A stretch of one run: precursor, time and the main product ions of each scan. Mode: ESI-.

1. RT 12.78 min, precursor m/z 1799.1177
mz,intensity
147.8156,33
156.7116,33
217.4705,29
248.1530,35
302.2367,67
424.8035,42
1334.9158,40
1799.0917,100

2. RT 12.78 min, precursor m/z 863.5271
mz,intensity
61.0010,50
61.0041,54
83.0350,31
84.8800,29
86.0070,34
121.8932,36
132.0565,38
213.0140,100
338.7753,37
377.4303,41
542.1197,38

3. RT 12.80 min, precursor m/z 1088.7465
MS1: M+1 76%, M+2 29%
mz,intensity
143.1183,35
155.0818,77
186.1240,40
193.7769,22
197.1291,100
253.2129,24
256.2022,51
279.2699,27
302.1932,46
508.3517,44
1039.7057,28
1088.7545,29

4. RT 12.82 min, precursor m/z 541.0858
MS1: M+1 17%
mz,intensity
61.0062,8
112.8472,3
195.0241,6
197.7645,3
213.0141,64
257.0035,5
286.9291,3
294.8024,3
415.6699,3
497.0953,100
523.5765,4

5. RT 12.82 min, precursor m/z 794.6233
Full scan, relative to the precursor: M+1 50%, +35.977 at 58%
mz,intensity
61.0071,74
138.8908,24
207.9592,24
219.0661,100
280.1068,23
779.5983,38

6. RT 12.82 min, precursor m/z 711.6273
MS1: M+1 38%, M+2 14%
mz,intensity
61.0034,100
61.9869,65
79.0457,33
164.9696,43
608.0152,33
665.7222,34

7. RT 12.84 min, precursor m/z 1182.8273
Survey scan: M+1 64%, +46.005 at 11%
mz,intensity
97.0008,70
169.0972,100
197.1299,95
371.2301,78
664.4917,77
904.1176,68
1182.8157,84

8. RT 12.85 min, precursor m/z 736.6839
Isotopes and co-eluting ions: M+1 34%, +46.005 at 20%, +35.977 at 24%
mz,intensity
61.0012,99
61.0040,98
87.1186,78
107.0220,90
427.0084,91
680.0551,93
736.6808,100

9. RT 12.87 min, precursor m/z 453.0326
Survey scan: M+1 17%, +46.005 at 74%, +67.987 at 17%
mz,intensity
50.9137,7
61.0064,9
66.9164,6
92.9947,7
143.0102,24
155.8008,6
213.0138,56
302.2351,12
453.0330,100

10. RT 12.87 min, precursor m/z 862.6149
mz,intensity
61.0018,88
74.0597,39
213.0136,100
227.9743,41
403.4304,53
540.7139,46
617.0351,46

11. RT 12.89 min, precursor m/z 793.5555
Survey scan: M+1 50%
mz,intensity
61.0051,100
61.0081,70
71.0956,68
352.1190,63

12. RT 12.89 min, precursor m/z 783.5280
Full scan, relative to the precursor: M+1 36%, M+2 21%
mz,intensity
61.0034,100
103.9192,59
128.9857,43
261.3105,39
302.1873,78
311.9588,46
461.9591,46
466.1275,50
643.7100,47

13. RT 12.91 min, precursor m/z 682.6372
mz,intensity
61.0099,100
77.9903,32
115.1356,28
143.0108,36
172.8814,30
213.0135,45
218.2477,29
242.9963,30
316.2240,28
453.0354,83

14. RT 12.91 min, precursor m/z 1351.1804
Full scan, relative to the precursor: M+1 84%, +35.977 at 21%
mz,intensity
103.9194,35
157.9536,34
702.6318,29
737.5596,34
1053.9578,25
1351.1705,100

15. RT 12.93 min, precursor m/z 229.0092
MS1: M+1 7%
mz,intensity
229.0091,100

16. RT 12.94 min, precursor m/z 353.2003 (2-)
mz,intensity
61.0048,6
61.0081,4
70.9893,3
96.9589,38
112.1453,3
175.4566,3
189.9498,3
266.9865,6
292.9832,5
312.9926,4
332.9810,5
353.2000,100

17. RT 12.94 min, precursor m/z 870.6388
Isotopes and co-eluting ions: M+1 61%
mz,intensity
61.0126,100
63.0482,48
257.0197,78
332.0518,66
332.7566,56
709.6382,90
870.6415,92

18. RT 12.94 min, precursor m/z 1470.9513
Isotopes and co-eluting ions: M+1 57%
mz,intensity
152.9949,59
277.2188,15
279.2318,100
280.2361,28
415.2301,15
708.6189,12

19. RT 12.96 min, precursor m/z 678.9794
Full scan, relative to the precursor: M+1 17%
mz,intensity
54.9683,3
61.0042,4
61.0074,7
166.9921,100
265.0424,4
314.9862,19
678.9794,11

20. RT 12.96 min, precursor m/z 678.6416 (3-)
mz,intensity
166.9920,100
190.5800,3
221.5912,2
314.9863,37
351.3623,3
406.4254,3
422.4016,3
530.9871,5
678.6396,24

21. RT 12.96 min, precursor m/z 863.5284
mz,intensity
61.0033,84
115.9372,33
120.8433,30
208.1551,34
213.0147,100
219.8550,33
436.0253,35
439.8863,40

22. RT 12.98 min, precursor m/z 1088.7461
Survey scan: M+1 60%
mz,intensity
143.1183,51
144.1026,32
155.0818,57
157.1340,28
172.2022,31
180.0213,30
186.1232,40
197.1294,100
231.1757,32
256.2038,46
302.1872,66
541.5262,29
709.1742,55
988.7667,28
1088.7567,68

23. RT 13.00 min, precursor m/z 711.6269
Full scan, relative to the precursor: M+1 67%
mz,intensity
58.9930,22
61.0094,21
61.0123,39
61.9872,100
233.8012,23
302.1896,65
335.2144,22
709.4169,31

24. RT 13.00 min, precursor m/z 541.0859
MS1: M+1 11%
mz,intensity
61.0073,10
97.0407,4
195.0231,7
213.0140,84
272.2134,4
325.2785,4
497.0956,100

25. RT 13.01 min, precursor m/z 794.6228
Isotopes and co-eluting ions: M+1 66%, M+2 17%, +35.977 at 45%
mz,intensity
56.9242,33
61.0022,59
84.9785,37
219.0657,100
236.0070,34
303.2337,36
703.7947,38
779.6014,46

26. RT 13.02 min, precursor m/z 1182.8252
mz,intensity
125.0120,62
155.0802,72
197.1288,100
348.1369,55
942.1409,59

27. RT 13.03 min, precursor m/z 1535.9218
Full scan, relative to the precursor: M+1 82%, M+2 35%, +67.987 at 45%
mz,intensity
152.9948,30
183.7337,7
185.7433,8
254.8048,7
259.1696,6
277.2167,35
279.2329,100
446.4963,7
513.3773,7
853.4382,12
930.3400,8
1467.9060,9

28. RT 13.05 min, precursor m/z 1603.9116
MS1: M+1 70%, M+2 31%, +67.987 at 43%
mz,intensity
152.9955,14
154.6367,12
159.7046,12
277.2188,20
279.2326,100
680.8557,14
711.8031,20
948.6044,14

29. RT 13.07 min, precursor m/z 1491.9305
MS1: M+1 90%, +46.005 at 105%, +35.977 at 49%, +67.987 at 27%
mz,intensity
105.9557,21
152.9947,31
191.7965,19
253.2174,40
279.2323,100
302.1888,62
712.2220,28
816.7699,17
828.3501,18
1205.0028,24

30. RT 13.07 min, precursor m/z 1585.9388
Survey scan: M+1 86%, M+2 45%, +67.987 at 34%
mz,intensity
113.4912,7
152.9948,27
279.2328,100
298.0579,6
304.8973,7
901.4380,9
1293.6875,9

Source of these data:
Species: Mus musculus
Mass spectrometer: Thermo Q Exactive HF-X Orbitrap
Sample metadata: method: reversed phase C18 lipidomics, positive/negative switching; strain: C57BL/6J; extract: water/methanol/MTBE liquid-liquid partition; genotype: p53 K316P mutant; material: liver; experimental factor(s): p53 K316P m/m
Title: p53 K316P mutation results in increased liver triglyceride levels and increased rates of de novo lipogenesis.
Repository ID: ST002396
